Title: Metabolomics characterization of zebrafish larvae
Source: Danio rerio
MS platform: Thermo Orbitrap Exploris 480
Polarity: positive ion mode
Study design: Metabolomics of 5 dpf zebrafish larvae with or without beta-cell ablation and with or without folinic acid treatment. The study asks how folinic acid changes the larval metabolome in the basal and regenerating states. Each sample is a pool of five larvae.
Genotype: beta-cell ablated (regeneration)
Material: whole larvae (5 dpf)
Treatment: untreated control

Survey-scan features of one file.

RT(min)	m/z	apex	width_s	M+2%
7.22	177.062	5.4e6	5	-
7.22	104.071	4.7e6	5	-
7.22	365.133	3.3e6	4	-
7.23	116.071	4.9e7	3	-
7.23	261.145	2.5e6	5	-
7.23	441.234	1.5e6	5	-
7.25	348.070	8.4e6	4	2
7.25	122.084	5.1e6	6	-
7.25	363.089	4.4e6	4	-
7.25	70.065	1.5e6	5	-
7.27	396.147	5.0e6	3	-
7.27	608.089	4.5e6	3	5
7.27	117.074	2.7e6	5	-
7.27	248.149	1.7e6	5	-
7.27	247.129	1.7e6	7	-
7.27	229.155	1.5e6	5	-
7.27	204.087	1.4e6	3	-
7.27	454.238	1.2e6	3	-
7.27	395.143	1.1e6	3	-
7.27	186.076	8.5e5	3	-
7.27	214.163	8.0e5	5	-
7.28	205.101	4.3e6	5	4
7.28	336.067	1.3e6	5	-
7.30	343.098	1.2e6	3	-
7.31	319.109	2.1e6	5	-
7.31	290.135	1.7e6	7	-
7.31	304.162	9.9e5	4	-
7.32	321.116	6.3e7	5	4
7.32	308.091	1.5e7	5	4
7.32	320.112	1.0e7	5	-
7.32	532.152	4.0e6	3	6
7.32	404.145	3.9e6	4	-
7.32	84.044	2.5e6	3	-
7.32	519.127	1.0e6	3	-
7.33	102.055	2.3e6	5	-
7.33	241.155	1.6e6	6	-
7.34	154.074	1.1e8	5	-
7.34	148.060	7.3e7	5	1
7.34	423.079	1.4e7	5	2
7.34	153.071	9.1e6	5	-
7.34	136.064	7.2e6	5	-
7.34	130.050	6.9e6	5	-
7.34	89.055	2.7e6	5	-
7.34	107.065	2.3e6	5	-
7.34	365.110	1.5e6	4	-
7.34	634.115	1.5e6	5	-
7.34	152.068	1.4e6	5	-
7.34	359.096	1.4e6	4	-
7.34	156.078	8.5e5	5	-
7.34	405.010	8.0e5	9	-
7.36	212.043	1.5e8	5	1
7.37	322.077	4.0e6	5	-
7.37	104.071	2.5e6	3	-
7.37	132.077	2.0e6	5	-
7.37	213.040	1.6e6	6	-
7.38	515.186	1.5e7	4	2
7.38	90.055	1.7e6	2	-
7.38	726.221	1.5e6	4	-
7.39	302.143	1.2e7	5	-
7.39	514.182	3.1e6	4	-
7.39	114.066	1.4e6	7	-
7.39	200.120	1.0e6	5	-
7.39	443.056	8.6e5	7	-
7.40	304.150	3.0e8	5	1
7.40	303.146	5.6e7	5	-
7.40	428.037	4.6e6	8	4
7.40	607.292	4.1e6	3	-
7.40	104.071	2.4e6	5	-
7.40	301.140	2.3e6	5	-
7.40	606.289	1.7e6	3	-
7.40	326.132	1.5e6	5	-
7.40	286.139	1.2e6	6	-
7.40	268.129	1.1e6	4	-
7.42	233.113	1.6e6	5	-
7.43	269.073	5.9e6	3	-
7.43	134.045	5.7e6	4	-
7.43	162.076	4.7e6	4	-
7.43	192.097	2.1e6	4	-
7.43	229.118	2.0e6	5	-
7.43	256.082	1.6e6	5	-
7.43	336.080	1.5e6	4	-
7.43	772.133	1.3e6	3	-
7.43	285.085	1.3e6	3	-
7.43	276.119	1.2e6	3	-
7.43	249.108	9.3e5	3	-
7.43	289.144	8.8e5	4	-
7.43	487.128	8.7e5	4	-
7.43	263.087	8.5e5	4	-
7.43	289.157	8.4e5	3	-
7.44	257.141	2.2e7	3	-
7.44	692.166	7.5e6	4	3
7.44	664.117	5.7e6	4	5
7.44	256.137	4.3e6	3	-
7.44	691.164	3.2e6	4	-
7.44	243.026	1.8e6	5	-
7.44	259.156	1.6e6	3	-
7.44	259.129	1.5e6	5	-
7.44	235.092	1.2e6	4	-
7.44	219.116	1.1e6	7	-
7.44	245.113	1.0e6	4	-
7.44	255.134	9.2e5	3	-
7.44	690.161	9.1e5	4	-
7.44	319.100	8.0e5	3	-
7.46	204.134	1.9e7	7	1
7.46	110.027	4.6e6	4	4
7.46	219.134	3.5e6	5	-
7.46	242.122	1.6e6	3	-
7.46	219.098	1.5e6	4	-
7.46	261.037	1.3e6	5	-
7.46	176.128	1.2e6	5	-
7.47	508.003	1.6e7	7	3
7.47	523.022	2.0e6	7	-
7.47	161.092	1.3e6	4	-
7.47	278.064	8.3e5	5	-
7.48	277.096	3.2e6	5	7
7.48	203.139	3.1e6	5	-
7.48	529.972	1.3e6	5	17
7.48	215.139	1.3e6	5	-
7.48	225.016	1.2e6	5	-
7.48	146.081	8.2e5	3	-
7.48	132.066	8.1e5	7	-
7.49	205.082	1.7e6	5	-
7.49	362.156	1.4e6	7	-
7.51	132.077	7.6e7	3	1
7.51	639.209	5.6e6	5	-
7.51	613.159	5.6e6	5	11
7.51	626.184	2.3e6	5	11
7.51	638.206	2.2e6	5	-
7.51	165.051	2.1e6	14	-
7.51	273.048	1.4e6	5	-
7.52	277.139	2.6e6	4	-
7.52	155.081	1.1e6	5	-
7.53	94.062	1.1e7	6	-
7.53	90.055	9.8e6	7	1
7.53	888.069	1.1e6	6	-
7.53	133.074	9.6e5	6	-
7.53	888.147	8.8e5	4	-
7.55	263.146	7.7e6	4	1
7.55	175.108	6.5e6	7	-
7.55	169.106	5.3e6	5	-
7.55	484.976	1.5e6	5	3
7.55	502.003	8.2e5	6	-
7.56	162.112	7.0e7	6	1
7.58	483.992	8.5e5	5	-
7.60	245.113	7.1e7	5	1
7.60	289.139	1.8e7	5	1
7.60	76.039	1.1e6	2	-
7.62	120.066	1.2e7	3	1
7.62	142.026	4.2e6	6	-
7.62	125.076	9.8e5	6	-
7.63	104.071	1.9e7	4	-
7.63	76.039	4.3e6	4	-
7.63	87.044	2.6e6	3	-
7.63	229.155	2.6e6	5	-
7.63	86.060	2.3e6	4	-
7.63	523.998	9.1e5	5	-
7.63	102.055	9.0e5	8	-
7.65	258.110	1.1e8	5	1
7.65	280.092	1.0e6	5	-
7.66	184.125	7.3e6	5	-
7.66	183.122	8.5e5	5	-
7.67	182.110	2.4e6	5	-
7.68	190.144	3.9e6	14	-
7.68	166.053	9.7e5	8	-
7.69	84.044	2.6e6	3	-
7.70	147.076	9.7e7	6	1
7.70	154.087	8.3e6	6	-
7.70	334.118	1.7e6	5	4
7.70	136.064	1.1e6	6	-
7.71	130.050	2.1e7	6	1
7.71	216.063	5.1e6	5	1
7.71	427.095	1.4e6	5	9
7.71	405.209	9.4e5	5	-
7.72	184.073	5.6e7	7	1
7.72	241.155	2.4e6	6	-
7.72	84.044	2.2e6	3	-
7.72	367.139	1.8e6	5	-
7.72	101.071	9.2e5	7	-
7.74	146.118	9.3e6	5	-
7.76	257.154	1.3e6	5	-
7.77	106.050	7.3e6	7	-
7.77	261.108	1.2e6	5	-
7.77	446.138	8.8e5	6	-
7.79	160.133	8.9e6	5	-
7.79	159.076	1.1e6	7	-
7.80	133.061	5.0e6	8	1
7.80	176.103	3.3e6	6	-
7.80	278.112	1.3e6	7	-
7.88	147.022	2.0e6	15	5
7.88	98.071	1.3e6	3	-
7.92	229.118	1.1e6	6	-
7.98	372.190	9.8e5	6	-
7.99	98.071	1.4e6	5	-
7.99	276.155	1.3e6	6	-
8.00	156.077	1.8e7	27	-
8.01	288.203	1.7e6	7	1
8.03	290.146	1.2e6	6	-
8.04	262.140	1.9e6	6	1
8.05	198.087	2.0e6	3	-
8.08	98.071	2.1e6	4	-
8.14	105.110	1.8e6	13	-
8.15	104.107	3.3e7	13	-
8.21	247.111	3.9e6	6	-
8.22	223.075	6.6e6	7	5
8.23	200.120	7.9e6	6	1
8.23	199.117	9.0e5	6	-
8.28	274.187	1.1e6	7	-
8.46	120.102	7.6e6	6	-
8.49	102.091	1.5e6	10	-
8.56	124.087	1.2e6	23	-
8.57	244.214	6.1e6	9	-
8.57	243.211	1.3e6	9	-
8.63	122.081	1.9e6	7	-
8.70	120.103	9.3e5	3	-
8.72	139.132	1.1e7	10	-
8.73	138.129	1.2e6	10	2
8.85	85.076	8.2e5	20	-
9.04	98.071	2.5e6	4	-
9.05	122.925	2.0e6	3	-
9.06	94.930	3.1e6	5	-
9.08	122.925	6.8e6	3	-
9.09	138.938	8.3e6	4	-
9.09	119.925	2.4e6	8	-
9.12	98.071	4.5e6	5	-
9.12	124.087	2.3e6	3	-
9.13	109.917	1.2e6	3	-
9.14	136.940	7.0e7	3	15
9.14	122.925	7.5e6	7	-
9.14	124.923	1.1e6	9	-
9.19	234.917	1.2e8	7	22
9.19	332.894	1.1e8	5	28
9.19	136.940	5.8e7	3	-
9.19	430.871	2.8e7	5	36
9.19	318.879	2.3e7	7	29
9.19	528.848	2.3e7	3	43
9.19	626.825	1.9e7	3	48
9.19	220.902	1.3e7	12	23
9.19	514.833	6.7e6	6	42
9.19	416.856	6.5e6	6	34
9.19	612.810	6.4e6	3	44
9.19	724.803	5.1e6	3	59
9.19	336.890	3.3e6	3	4
9.19	316.920	2.7e6	13	-
9.19	822.780	2.6e6	3	65
9.19	290.884	2.5e6	4	-
9.19	304.863	2.3e6	7	-
9.19	710.787	1.9e6	3	67
9.19	532.846	1.9e6	3	9
9.19	630.824	1.9e6	3	14
9.19	372.829	1.8e6	3	-
9.19	238.913	1.7e6	7	-
9.19	414.897	1.6e6	3	-
9.19	808.764	1.4e6	3	57
9.19	434.867	1.3e6	5	11
9.19	512.874	1.1e6	3	36
9.19	598.794	1.0e6	6	52
9.19	666.760	9.7e5	3	-
9.19	500.817	9.0e5	7	48
9.19	728.801	8.5e5	3	-
9.22	98.071	4.0e6	2	-
9.25	136.940	5.6e7	5	-
9.25	176.875	1.2e7	8	-
9.25	138.938	8.2e6	5	-
9.25	122.925	6.7e6	5	-
9.25	94.930	2.9e6	12	-
9.25	178.873	2.6e6	8	-
9.25	119.925	1.6e6	6	-
9.25	212.852	1.3e6	9	-
9.25	180.966	9.5e5	9	-
9.25	124.923	9.0e5	6	-
9.25	292.882	8.1e5	3	-
9.34	122.925	2.4e6	3	-
9.38	302.905	8.2e5	6	22
9.40	218.943	5.8e6	6	15
9.40	160.901	2.0e6	5	13
9.40	120.966	1.8e6	3	9
9.41	144.927	1.4e6	3	-
9.41	286.931	1.1e6	5	17
9.42	300.946	3.8e6	6	15
9.42	382.950	1.6e6	5	16
9.43	464.953	8.8e5	5	17
9.46	284.972	1.2e7	9	7
9.46	202.969	9.3e6	10	8
9.46	366.975	4.1e6	9	7
9.46	270.957	3.1e6	10	7
9.46	448.979	2.5e6	8	8
9.46	352.960	1.1e6	9	7
9.46	242.962	9.8e5	11	8
9.46	308.934	9.8e5	12	7
9.47	186.995	2.3e7	9	1
9.47	104.992	2.3e7	8	-
9.47	254.983	5.2e6	9	1
9.47	172.980	2.3e6	9	-
9.47	226.988	1.7e6	10	6
9.47	90.977	1.7e6	10	-
9.47	292.960	1.6e6	10	-
9.47	530.982	1.3e6	8	8
9.47	128.953	1.3e6	4	-
9.48	268.998	2.4e7	8	1
9.48	351.002	7.0e6	7	2
9.48	433.005	4.6e6	7	3
9.48	515.008	2.8e6	7	4
9.48	336.986	1.6e6	8	2
9.48	418.989	1.3e6	8	3
9.48	597.011	1.2e6	7	4
9.48	500.992	1.1e6	7	3
9.48	374.963	9.7e5	9	-
9.53	98.071	2.8e6	2	-
9.53	124.087	1.6e6	3	-
9.57	124.087	1.5e6	5	-
9.98	156.077	9.2e5	40	-
10.19	124.087	1.4e6	13	-
10.33	357.250	1.0e6	12	2
10.57	98.071	2.4e6	40	-
10.60	147.113	4.1e6	3	1
10.60	118.086	9.6e5	23	-
10.63	147.113	5.4e6	4	1
10.63	155.127	4.5e6	9	-
10.63	203.150	1.8e6	10	-
10.63	189.160	1.4e6	8	-
10.63	177.123	1.3e6	13	-
10.63	156.077	1.1e6	25	-
10.63	130.086	8.1e5	10	-
10.64	95.115	1.5e6	60	-
10.65	77.091	1.3e6	6	-
10.66	72.081	9.9e5	20	-
10.71	89.107	8.7e5	7	-
10.74	147.113	2.6e6	10	-
10.76	188.176	8.5e6	37	-
10.76	200.197	7.4e6	38	-
10.76	199.194	1.3e6	37	-
10.76	77.091	1.3e6	55	-
10.76	89.107	8.2e5	11	-
10.77	175.119	8.6e6	12	-
10.77	185.127	1.6e6	11	-
10.95	72.081	8.6e5	41	-
11.06	206.152	2.0e6	13	-
11.24	118.086	1.1e6	33	-
12.16	118.086	1.4e6	103	-
12.93	165.051	3.1e6	41	-
